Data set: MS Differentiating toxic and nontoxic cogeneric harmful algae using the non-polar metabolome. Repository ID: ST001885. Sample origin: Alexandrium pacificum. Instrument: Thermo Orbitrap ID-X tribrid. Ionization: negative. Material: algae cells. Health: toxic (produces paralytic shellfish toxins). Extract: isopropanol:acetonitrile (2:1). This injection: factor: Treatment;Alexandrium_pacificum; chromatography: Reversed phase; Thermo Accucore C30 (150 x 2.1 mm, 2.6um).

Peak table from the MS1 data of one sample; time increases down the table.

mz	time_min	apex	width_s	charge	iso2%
655.515	2.41	1.5e6	6	-	-
767.568	2.41	1.4e6	9	1	-
781.584	2.41	1.4e6	12	-	-
649.468	2.41	1.3e6	17	-	-
809.579	2.41	1.3e6	19	1	-
680.519	2.41	1.3e6	14	-	-
619.458	2.41	1.1e6	5	-	-
825.574	2.41	1.1e6	17	-	-
513.453	2.41	1.1e6	6	-	-
807.563	2.41	1.1e6	19	-	-
375.275	2.41	1.1e6	4	-	-
594.445	2.41	1.0e6	10	-	-
399.312	2.41	9.7e5	3	-	-
533.422	2.41	9.4e5	9	-	-
811.558	2.41	9.2e5	21	-	-
823.558	2.41	8.8e5	19	1	-
752.576	2.41	8.5e5	9	-	-
821.579	2.41	8.4e5	19	-	-
522.426	2.41	8.2e5	18	-	-
783.563	2.41	8.0e5	21	-	-
797.542	2.41	8.0e5	26	-	-
575.362	2.41	7.8e5	2	-	-
413.364	2.41	7.4e5	9	-	-
824.598	2.41	6.7e5	4	1	-
805.488	2.41	6.7e5	3	-	-
719.510	2.41	6.6e5	17	-	-
633.473	2.41	6.6e5	17	-	-
863.589	2.41	6.4e5	3	-	-
614.472	2.41	6.1e5	10	-	-
341.269	2.41	6.1e5	7	-	-
747.542	2.41	5.9e5	8	-	-
751.537	2.42	1.8e6	17	1	-
627.484	2.42	1.7e6	4	-	-
707.510	2.42	1.7e6	16	-	-
844.543	2.42	1.2e6	2	-	-
839.589	2.42	9.3e5	12	-	-
173.435	2.42	9.0e5	18	-	-
879.620	2.42	8.3e5	11	-	-
613.504	2.42	8.1e5	4	-	-
699.542	2.42	6.3e5	19	-	-
812.598	2.42	5.3e5	4	-	-
526.457	2.42	5.3e5	10	-	-
881.636	2.42	4.9e5	17	-	-
601.424	2.43	9.9e5	9	-	-
585.473	2.43	8.3e5	23	-	-
796.603	2.43	6.8e5	8	-	-
741.516	2.43	5.8e5	5	-	-
1012.929	2.43	5.7e5	3	-	-
733.526	2.43	5.6e5	17	-	-
681.401	2.44	1.8e6	4	1	-
545.399	2.44	7.6e5	17	-	-
615.403	2.44	6.7e5	7	-	-
398.372	2.44	6.3e5	4	-	-
849.610	2.44	6.3e5	14	-	-
431.330	2.45	7.8e5	5	-	-
810.501	2.45	7.6e5	2	-	-
444.333	2.46	5.1e5	3	-	-
867.559	2.46	4.5e5	2	-	-
605.478	2.46	1.0e6	13	1	-
695.453	2.46	8.5e5	3	-	-
501.315	2.47	1.8e6	8	1	-
325.275	2.47	7.9e5	6	-	-
477.396	2.47	5.3e5	7	-	-
567.499	2.47	4.3e5	3	-	-
891.621	2.47	4.2e5	7	-	-
841.580	2.48	1.1e6	4	1	-
891.515	2.48	8.5e5	4	-	-
613.395	2.48	4.7e5	2	-	-
403.298	2.48	3.7e5	4	-	-
485.349	2.49	8.8e5	10	-	-
821.485	2.49	5.8e5	9	-	-
701.402	2.49	4.2e5	3	-	-
548.361	2.50	1.6e6	3	1	-
848.553	2.50	8.8e5	6	1	-
657.375	2.50	7.9e5	3	-	-
810.582	2.50	5.7e5	6	-	-
721.453	2.50	4.4e5	3	-	-
311.259	2.50	4.3e5	5	-	-
836.598	2.50	3.9e5	4	-	-
854.608	2.50	3.1e5	4	-	-
525.254	2.51	1.2e6	3	-	-
469.427	2.51	8.5e5	7	-	-
427.380	2.51	4.5e5	7	-	-
805.620	2.51	4.4e5	4	-	-
625.496	2.51	4.3e5	9	-	-
673.445	2.51	3.9e5	6	-	-
409.369	2.52	8.1e5	7	-	-
564.354	2.52	4.2e5	3	-	-
807.493	2.53	8.0e5	3	-	-
500.368	2.53	5.7e5	4	-	-
933.594	2.53	3.3e5	4	-	-
797.542	2.53	3.1e5	4	-	-
915.576	2.55	1.0e6	3	1	-
685.432	2.56	1.4e6	4	1	-
499.365	2.56	1.4e6	5	-	-
839.564	2.56	1.1e6	3	1	-
695.404	2.57	9.8e5	3	1	-
710.436	2.57	5.2e5	4	-	-
1033.575	2.58	4.3e5	3	-	-
369.337	2.58	3.7e5	4	-	-
443.338	2.59	4.9e5	6	-	-
869.575	2.59	4.8e5	2	-	-
473.187	2.59	3.0e5	3	-	-
709.432	2.60	9.3e5	8	-	-
720.550	2.60	4.0e5	4	-	-
365.306	2.61	4.6e5	2	-	-
657.450	2.61	3.3e5	4	-	-
767.604	2.62	1.0e6	17	1	-
367.322	2.62	9.4e5	13	-	-
559.413	2.62	5.8e5	4	-	-
525.445	2.62	4.8e5	3	-	-
711.542	2.63	1.7e6	10	1	-
870.522	2.63	1.6e6	4	1	-
691.552	2.63	1.2e6	18	1	-
793.584	2.63	1.2e6	25	1	-
619.494	2.63	9.4e5	18	-	-
459.362	2.63	8.9e5	4	-	-
719.547	2.63	8.6e5	11	-	-
725.594	2.63	8.3e5	18	-	-
741.552	2.63	8.0e5	5	-	-
865.605	2.63	8.0e5	7	-	-
819.599	2.63	6.8e5	10	-	-
797.615	2.63	6.5e5	20	-	-
877.641	2.63	6.4e5	11	-	-
750.597	2.63	6.3e5	37	-	-
736.545	2.63	6.1e5	18	-	-
669.567	2.63	6.0e5	9	-	-
805.584	2.63	6.0e5	23	-	-
661.505	2.63	5.1e5	17	-	-
909.668	2.63	4.9e5	11	-	-
603.439	2.63	4.7e5	4	-	-
567.499	2.64	1.8e6	9	-	-
751.573	2.64	1.7e6	24	-	-
563.468	2.64	1.7e6	8	1	-
508.365	2.64	1.7e6	3	1	-
536.441	2.64	1.7e6	4	-	-
763.573	2.64	1.6e6	7	1	-
779.604	2.64	1.5e6	15	1	-
705.531	2.64	1.5e6	5	-	-
821.615	2.64	1.4e6	7	1	-
777.589	2.64	1.4e6	8	1	-
837.646	2.64	1.4e6	6	-	-
737.594	2.64	1.4e6	17	-	-
687.448	2.64	1.4e6	8	1	-
677.536	2.64	1.3e6	16	1	-
795.599	2.64	1.3e6	24	-	-
683.547	2.64	1.2e6	25	1	-
753.589	2.64	1.2e6	14	1	-
705.567	2.64	1.2e6	9	1	-
669.531	2.64	1.2e6	24	1	-
823.594	2.64	1.2e6	7	1	-
749.557	2.64	1.2e6	10	1	-
508.446	2.64	1.2e6	18	-	-
691.515	2.64	1.1e6	6	1	-
809.615	2.64	1.1e6	10	1	-
807.599	2.64	1.0e6	13	1	-
680.555	2.64	1.0e6	13	-	-
793.620	2.64	1.0e6	6	-	-
627.520	2.64	1.0e6	5	-	-
711.578	2.64	9.9e5	12	-	-
851.626	2.64	9.8e5	13	1	-
823.631	2.64	9.7e5	13	1	-
835.631	2.64	9.3e5	8	-	-
837.610	2.64	9.1e5	29	-	-
173.436	2.64	8.7e5	7	-	-
529.404	2.64	8.4e5	3	-	-
879.657	2.64	8.4e5	9	-	-
863.662	2.64	7.4e5	12	-	-
531.420	2.64	7.3e5	8	-	-
865.641	2.64	7.3e5	13	-	-
629.455	2.64	7.2e5	12	-	-
867.621	2.64	7.1e5	7	-	-
231.932	2.64	7.0e5	7	-	-
791.604	2.64	7.0e5	15	-	-
895.652	2.64	6.8e5	6	-	-
656.519	2.64	6.7e5	8	-	-
791.568	2.64	6.7e5	9	-	-
789.589	2.64	6.6e5	8	-	-
839.589	2.64	6.6e5	4	-	-
963.533	2.64	6.5e5	2	-	-
498.389	2.64	6.4e5	4	-	-
613.504	2.64	6.4e5	11	-	-
811.631	2.64	6.3e5	11	-	-
747.542	2.64	6.2e5	11	-	-
733.526	2.64	5.9e5	2	-	-
863.626	2.64	5.8e5	20	-	-
905.673	2.64	5.7e5	11	-	-
421.369	2.64	5.6e5	7	-	-
867.657	2.64	5.5e5	13	-	-
937.699	2.64	5.3e5	3	-	-
819.636	2.64	4.8e5	36	-	-
881.673	2.64	4.8e5	14	-	-
891.657	2.64	4.5e5	14	-	-
699.542	2.64	4.1e5	6	-	-
765.589	2.65	1.7e6	12	1	-
735.578	2.65	1.3e6	5	1	-
782.587	2.65	9.8e5	9	1	-
697.562	2.65	9.4e5	12	1	-
811.594	2.65	8.5e5	6	-	-
907.652	2.65	7.9e5	8	-	-
733.563	2.65	7.4e5	7	-	-
935.683	2.65	6.7e5	6	-	-
893.673	2.65	6.6e5	10	-	-
727.537	2.65	6.4e5	7	-	-
575.467	2.65	6.3e5	3	-	-
849.646	2.65	5.8e5	19	-	-
689.536	2.65	5.8e5	7	-	-
795.636	2.65	5.4e5	32	-	-
708.514	2.65	5.4e5	8	-	-
877.678	2.65	4.9e5	4	-	-
641.536	2.65	4.4e5	13	-	-
655.552	2.65	4.3e5	23	-	-
763.609	2.66	1.0e6	37	-	-
633.510	2.66	9.9e5	19	-	-
625.541	2.66	9.6e5	14	-	-
1860.060	2.66	7.6e5	2	-	-
839.626	2.66	7.4e5	12	-	-
805.620	2.66	7.3e5	14	-	-
447.289	2.66	6.9e5	3	-	-
356.158	2.66	6.2e5	3	-	-
761.557	2.66	6.0e5	9	-	-
573.410	2.66	5.8e5	6	-	-
782.624	2.66	5.6e5	9	-	-
853.641	2.66	5.6e5	21	-	-
921.668	2.66	4.8e5	9	-	-
497.458	2.67	1.8e6	9	1	-
571.413	2.67	1.7e6	7	-	-
711.448	2.67	1.4e6	7	1	-
965.504	2.67	9.5e5	3	1	-
255.233	2.67	7.2e5	4	-	-
688.482	2.67	7.0e5	2	-	-
598.513	2.67	6.9e5	13	-	-
761.594	2.67	5.6e5	17	-	-
929.527	2.67	5.6e5	3	-	-
838.613	2.67	5.4e5	10	-	-
607.389	2.67	5.3e5	10	-	-
836.634	2.67	4.7e5	21	-	-
589.405	2.68	7.0e5	4	-	-
1043.520	2.68	6.2e5	4	-	-
588.411	2.69	6.7e5	9	-	-
715.492	2.69	3.9e5	2	-	-
573.429	2.69	3.6e5	4	-	-
555.499	2.70	5.4e5	8	-	-
775.610	2.70	4.4e5	5	-	-
719.452	2.70	4.2e5	8	-	-
866.644	2.70	3.6e5	7	-	-
439.416	2.71	1.9e6	6	1	-
669.458	2.71	7.7e5	4	-	-
479.339	2.71	7.1e5	4	-	-
381.174	2.71	5.2e5	3	-	-
657.450	2.71	4.5e5	3	-	-
647.525	2.72	7.6e5	17	-	-
794.624	2.72	5.5e5	15	-	-
522.381	2.72	5.1e5	4	-	-
643.471	2.72	4.8e5	14	-	-
833.615	2.72	4.6e5	9	-	-
726.597	2.72	4.4e5	10	-	-
712.581	2.72	3.8e5	18	-	-
455.411	2.72	3.4e5	8	-	-
457.227	2.73	1.6e6	3	-	-
341.269	2.73	1.3e6	3	-	-
668.510	2.73	1.2e6	4	-	-
724.581	2.73	1.1e6	16	-	-
339.290	2.73	9.5e5	4	-	-
867.559	2.73	7.0e5	3	-	-
670.472	2.73	6.3e5	3	-	-
713.464	2.73	5.5e5	9	-	-
851.662	2.73	5.2e5	18	-	-
634.513	2.73	4.2e5	12	-	-
825.646	2.73	3.2e5	9	-	-
623.452	2.74	1.8e6	4	1	-
837.548	2.74	1.5e6	3	1	-
393.278	2.74	1.3e6	3	-	-
841.580	2.74	1.1e6	4	1	-
492.370	2.74	5.5e5	3	-	-
557.434	2.74	4.1e5	4	-	-
493.391	2.74	3.9e5	10	-	-
626.544	2.74	3.9e5	4	-	-
879.693	2.74	3.2e5	5	-	-
855.595	2.75	1.2e6	4	1	-
799.464	2.75	1.2e6	3	1	-
403.307	2.75	1.1e6	4	-	-
473.377	2.75	7.9e5	7	-	-
587.444	2.75	7.4e5	6	-	-
739.610	2.75	6.1e5	8	-	-
809.449	2.75	4.9e5	4	-	-
511.474	2.76	7.0e5	9	-	-
885.483	2.76	6.6e5	3	-	-
585.429	2.76	5.1e5	4	-	-
370.341	2.76	4.2e5	7	-	-
749.485	2.76	3.4e5	14	-	-
635.416	2.76	3.4e5	4	-	-
1577.931	2.77	9.0e5	3	1	81
407.296	2.78	1.4e6	4	1	-
879.452	2.78	6.0e5	3	-	-
721.469	2.79	7.1e5	7	1	-
897.570	2.79	4.8e5	5	-	-
925.442	2.79	3.5e5	3	-	-
671.428	2.79	3.5e5	3	-	-
231.932	2.79	2.9e5	4	-	-
860.590	2.80	1.6e6	7	1	22
858.574	2.80	8.3e5	7	1	-
689.463	2.80	7.5e5	4	1	-
682.526	2.80	3.7e5	2	-	-
607.388	2.80	3.7e5	2	-	-
851.564	2.80	3.1e5	4	-	-
835.525	2.80	6.0e5	3	1	-
480.370	2.80	4.8e5	3	-	-
880.455	2.80	4.3e5	3	-	-
850.650	2.80	3.2e5	9	-	-
881.636	2.80	3.1e5	3	-	-
637.432	2.81	5.7e5	7	-	-
847.522	2.81	4.1e5	4	-	-
453.432	2.81	4.0e5	9	-	-
431.330	2.81	3.4e5	8	-	-
833.509	2.82	7.2e5	3	-	-
715.492	2.82	3.1e5	7	-	-
593.442	2.82	3.0e5	4	-	-
803.641	2.82	2.0e5	6	-	-
836.671	2.82	1.9e5	4	-	-
566.523	2.83	7.3e5	9	-	-
624.565	2.83	3.1e5	11	-	-
539.460	2.83	3.1e5	6	-	-
867.657	2.83	3.0e5	10	-	-
519.443	2.83	3.0e5	9	-	-
653.463	2.83	2.8e5	3	-	-
720.550	2.83	2.3e5	3	-	-
509.459	2.84	1.8e6	17	1	-
801.480	2.84	1.5e6	3	1	-
507.407	2.84	2.8e5	2	-	-
935.683	2.84	2.5e5	14	-	-
825.472	2.84	2.4e5	2	-	-
551.506	2.84	2.2e5	4	-	-
892.660	2.84	2.1e5	4	-	-
451.416	2.85	9.7e5	10	-	-
636.565	2.85	3.1e5	6	-	-
993.536	2.86	7.5e5	4	1	-
1071.552	2.86	5.2e5	6	1	-
1772.046	2.87	1.5e6	3	1	78
1581.962	2.87	1.2e6	3	1	46
881.467	2.87	8.9e5	4	1	-
803.451	2.87	8.5e5	4	1	29
1962.131	2.87	8.2e5	3	1	69
957.559	2.87	6.8e5	3	-	-
833.615	2.87	3.2e5	10	-	-
467.375	2.87	3.2e5	4	-	-
689.572	2.87	3.0e5	7	-	-
741.589	2.87	2.7e5	5	-	-
723.436	2.88	1.5e6	4	1	17
682.490	2.88	1.2e6	3	-	-
911.499	2.88	7.9e5	3	1	-
563.431	2.88	4.3e5	9	-	-
579.535	2.88	3.9e5	20	-	-
1565.964	2.88	2.5e5	9	-	-
819.672	2.88	2.1e5	4	-	-
565.520	2.89	1.6e6	10	-	-
639.447	2.89	1.2e6	5	1	-
1015.564	2.89	8.2e5	4	1	-
747.484	2.89	7.7e5	5	1	-
761.488	2.89	4.3e5	6	-	-
1917.128	2.89	3.8e5	3	-	-
1365.976	2.89	3.3e5	12	-	-
907.652	2.89	2.3e5	3	-	-
452.419	2.90	3.3e5	7	-	-
512.405	2.90	2.9e5	10	-	-
669.495	2.90	2.6e5	7	-	-
527.397	2.91	3.0e5	4	-	-
867.621	2.91	2.4e5	5	-	-
721.468	2.91	3.0e5	3	-	-
536.441	2.91	2.7e5	10	-	-
761.452	2.92	1.5e6	4	1	-
463.416	2.92	7.1e5	4	-	-
723.484	2.92	6.4e5	7	-	-
607.388	2.92	3.7e5	3	-	-
866.645	2.92	2.7e5	3	-	-
485.385	2.92	2.6e5	9	-	-
867.559	2.93	9.8e5	6	1	-
864.564	2.93	8.3e5	4	1	-
898.627	2.93	5.5e5	4	-	-
720.587	2.94	3.4e5	19	-	-
664.479	2.94	3.0e5	2	-	-
823.594	2.94	2.9e5	9	-	-
875.662	2.94	2.8e5	8	-	-
823.569	2.95	1.1e6	4	1	-
413.375	2.95	7.2e5	5	1	-
610.549	2.95	4.2e5	14	-	-
369.301	2.95	3.3e5	8	-	-
880.696	2.95	2.7e5	5	-	-
611.452	2.95	2.6e5	6	-	-
803.605	2.95	2.6e5	6	-	-
681.558	2.95	2.1e5	5	-	-
547.475	2.96	1.1e6	4	1	-
462.359	2.96	4.4e5	4	-	-
355.285	2.96	3.7e5	5	-	-
894.551	2.96	3.7e5	12	-	-
794.660	2.96	3.1e5	6	-	-
697.599	2.96	3.0e5	4	-	-
963.714	2.96	2.9e5	4	-	-
937.699	2.96	2.9e5	6	-	-
949.699	2.96	2.6e5	6	-	-
